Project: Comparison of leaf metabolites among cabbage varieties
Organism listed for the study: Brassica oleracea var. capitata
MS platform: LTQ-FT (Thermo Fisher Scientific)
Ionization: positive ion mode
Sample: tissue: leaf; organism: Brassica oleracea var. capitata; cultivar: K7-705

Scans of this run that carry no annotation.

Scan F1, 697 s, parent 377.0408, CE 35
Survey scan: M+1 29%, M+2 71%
307.9606 | 33; 308.9702 | 100

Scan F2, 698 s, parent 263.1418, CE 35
132.0863 | 100

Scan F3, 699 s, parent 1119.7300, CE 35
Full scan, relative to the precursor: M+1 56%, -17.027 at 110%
821.6033 | 12; 1087.9390 | 100; 1101.1143 | 61

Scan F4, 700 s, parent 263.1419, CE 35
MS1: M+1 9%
132.1473 | 100

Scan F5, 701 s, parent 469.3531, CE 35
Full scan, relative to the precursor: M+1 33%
337.2816 | 52; 338.1921 | 49; 359.1823 | 75; 370.9470 | 61; 389.0595 | 47;
396.2678 | 56; 417.3924 | 48; 423.0670 | 52; 450.3860 | 37; 451.1307 | 100

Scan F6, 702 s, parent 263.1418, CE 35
86.0959 | 9; 132.0687 | 100

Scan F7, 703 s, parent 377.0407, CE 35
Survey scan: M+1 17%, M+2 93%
307.9742 | 30; 308.9913 | 100

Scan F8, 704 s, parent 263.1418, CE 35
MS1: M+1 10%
86.1827 | 9; 132.1256 | 100

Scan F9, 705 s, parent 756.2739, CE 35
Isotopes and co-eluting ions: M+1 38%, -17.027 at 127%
609.4062 | 100; 738.6293 | 79

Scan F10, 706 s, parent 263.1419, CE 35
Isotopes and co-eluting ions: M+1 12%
86.2260 | 8; 132.1151 | 100

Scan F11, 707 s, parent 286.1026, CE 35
155.1229 | 35; 202.8860 | 27; 225.0298 | 30; 240.1376 | 48; 242.0053 | 100;
248.0332 | 26; 257.2289 | 33; 268.1867 | 74; 270.9630 | 83; 277.1658 | 28

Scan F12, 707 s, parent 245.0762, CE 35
113.0620 | 100

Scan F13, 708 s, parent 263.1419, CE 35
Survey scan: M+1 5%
86.1217 | 8; 132.1214 | 100

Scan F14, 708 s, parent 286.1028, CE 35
124.1468 | 11; 198.0992 | 15; 220.1610 | 17; 223.9729 | 21; 224.9870 | 14;
242.1121 | 100; 244.7224 | 32; 258.0016 | 17; 267.9948 | 72; 271.0667 | 50

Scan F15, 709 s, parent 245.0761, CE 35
113.0741 | 100

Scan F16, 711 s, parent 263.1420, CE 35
86.2051 | 7; 132.1113 | 100

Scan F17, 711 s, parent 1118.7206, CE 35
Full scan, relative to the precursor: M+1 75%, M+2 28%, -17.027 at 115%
1071.9119 | 100

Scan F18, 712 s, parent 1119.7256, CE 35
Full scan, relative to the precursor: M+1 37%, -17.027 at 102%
659.9608 | 16; 869.4104 | 100; 1092.3812 | 69

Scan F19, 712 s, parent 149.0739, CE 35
121.1229 | 11; 132.0811 | 100; 133.1083 | 91

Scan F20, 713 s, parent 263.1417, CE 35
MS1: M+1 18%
132.0368 | 100

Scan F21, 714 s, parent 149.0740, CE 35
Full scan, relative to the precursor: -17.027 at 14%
121.1590 | 14; 131.0871 | 13; 132.0460 | 51; 133.1264 | 100

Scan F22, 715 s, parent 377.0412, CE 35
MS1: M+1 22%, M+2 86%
307.9935 | 29; 308.9979 | 100

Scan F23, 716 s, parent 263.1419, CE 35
132.1121 | 100

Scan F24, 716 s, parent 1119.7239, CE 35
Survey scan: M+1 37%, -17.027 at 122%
994.2336 | 100

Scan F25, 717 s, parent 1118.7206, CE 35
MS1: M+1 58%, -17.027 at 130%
484.8971 | 100

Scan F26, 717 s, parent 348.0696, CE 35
119.1170 | 6; 136.0665 | 100; 330.0350 | 16

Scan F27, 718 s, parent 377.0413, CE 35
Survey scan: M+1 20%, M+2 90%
308.0077 | 28; 309.0811 | 100

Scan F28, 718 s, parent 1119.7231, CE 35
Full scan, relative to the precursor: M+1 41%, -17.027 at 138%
859.2804 | 40; 887.8910 | 41; 1075.7761 | 100

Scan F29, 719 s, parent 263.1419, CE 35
86.1838 | 8; 132.0888 | 100

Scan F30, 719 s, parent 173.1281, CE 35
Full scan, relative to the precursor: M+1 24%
131.9646 | 45; 145.0221 | 11; 155.1373 | 19; 156.1362 | 100

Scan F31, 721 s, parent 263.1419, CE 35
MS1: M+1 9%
86.1926 | 9; 132.0919 | 100

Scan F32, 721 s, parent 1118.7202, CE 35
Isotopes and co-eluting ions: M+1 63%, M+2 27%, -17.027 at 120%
664.0353 | 100

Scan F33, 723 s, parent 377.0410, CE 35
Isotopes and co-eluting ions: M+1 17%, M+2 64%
307.9632 | 30; 308.9804 | 100

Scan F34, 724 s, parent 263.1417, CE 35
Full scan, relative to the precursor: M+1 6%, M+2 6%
86.1685 | 9; 132.1184 | 100

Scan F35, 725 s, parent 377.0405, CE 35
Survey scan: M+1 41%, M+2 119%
307.9875 | 31; 309.0712 | 100

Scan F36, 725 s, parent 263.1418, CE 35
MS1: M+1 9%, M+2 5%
86.1165 | 8; 132.1057 | 100

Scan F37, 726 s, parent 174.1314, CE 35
114.1039 | 35; 128.0810 | 25; 130.1553 | 20; 132.1550 | 55; 133.1724 | 10;
151.0957 | 14; 153.0927 | 16; 154.1426 | 16; 156.1272 | 100; 159.2091 | 16

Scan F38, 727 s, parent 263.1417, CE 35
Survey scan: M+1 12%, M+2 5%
86.1598 | 6; 132.1425 | 100

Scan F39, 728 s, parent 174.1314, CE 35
102.1158 | 7; 114.1124 | 46; 118.1195 | 22; 130.0945 | 28; 131.0224 | 6;
132.9713 | 9; 144.1663 | 9; 146.0417 | 25; 156.1748 | 100; 165.1489 | 9

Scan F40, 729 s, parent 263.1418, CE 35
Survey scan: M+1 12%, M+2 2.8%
86.9304 | 4; 132.9736 | 61; 167.9947 | 10; 216.0842 | 12; 222.2417 | 15;
227.0126 | 100; 245.1150 | 75

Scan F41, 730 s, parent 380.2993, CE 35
249.1568 | 12; 311.9822 | 100

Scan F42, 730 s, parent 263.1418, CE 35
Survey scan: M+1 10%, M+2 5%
86.1378 | 8; 132.1101 | 100

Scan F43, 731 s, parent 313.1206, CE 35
182.1053 | 100

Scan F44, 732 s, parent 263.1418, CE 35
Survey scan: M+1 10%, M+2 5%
86.1501 | 8; 132.1319 | 100

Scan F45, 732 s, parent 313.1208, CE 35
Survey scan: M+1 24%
182.0388 | 100

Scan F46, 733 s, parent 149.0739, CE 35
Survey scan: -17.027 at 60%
132.0611 | 100

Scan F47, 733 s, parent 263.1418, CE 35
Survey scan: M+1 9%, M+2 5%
86.2213 | 8; 132.1011 | 100

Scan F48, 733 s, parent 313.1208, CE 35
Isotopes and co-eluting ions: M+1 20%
182.1493 | 100

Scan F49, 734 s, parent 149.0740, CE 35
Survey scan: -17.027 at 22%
132.0418 | 100

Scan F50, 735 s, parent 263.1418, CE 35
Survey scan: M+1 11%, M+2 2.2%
86.1372 | 7; 132.1043 | 100

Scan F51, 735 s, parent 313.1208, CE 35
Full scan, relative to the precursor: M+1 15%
182.1024 | 100

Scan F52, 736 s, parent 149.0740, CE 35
132.0707 | 100; 133.1735 | 11

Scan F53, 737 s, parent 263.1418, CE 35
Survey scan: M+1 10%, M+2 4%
86.2301 | 6; 132.1235 | 100

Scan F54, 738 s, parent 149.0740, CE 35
93.1185 | 6; 107.0754 | 7; 121.1035 | 13; 132.0902 | 80; 133.1545 | 100

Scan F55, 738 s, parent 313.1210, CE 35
182.0481 | 100; 284.9161 | 4

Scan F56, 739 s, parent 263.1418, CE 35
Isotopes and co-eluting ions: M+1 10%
86.1506 | 6; 132.1323 | 100

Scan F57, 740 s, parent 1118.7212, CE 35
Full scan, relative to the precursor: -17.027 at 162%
1074.3126 | 100

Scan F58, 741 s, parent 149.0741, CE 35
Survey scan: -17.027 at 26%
103.1207 | 4; 121.1523 | 12; 133.1626 | 100

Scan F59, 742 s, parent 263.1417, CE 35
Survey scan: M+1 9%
132.1331 | 100; 217.1631 | 6; 245.0444 | 6

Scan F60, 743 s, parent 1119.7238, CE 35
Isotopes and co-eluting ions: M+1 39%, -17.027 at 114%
897.6312 | 50; 986.5872 | 100; 1100.7119 | 38
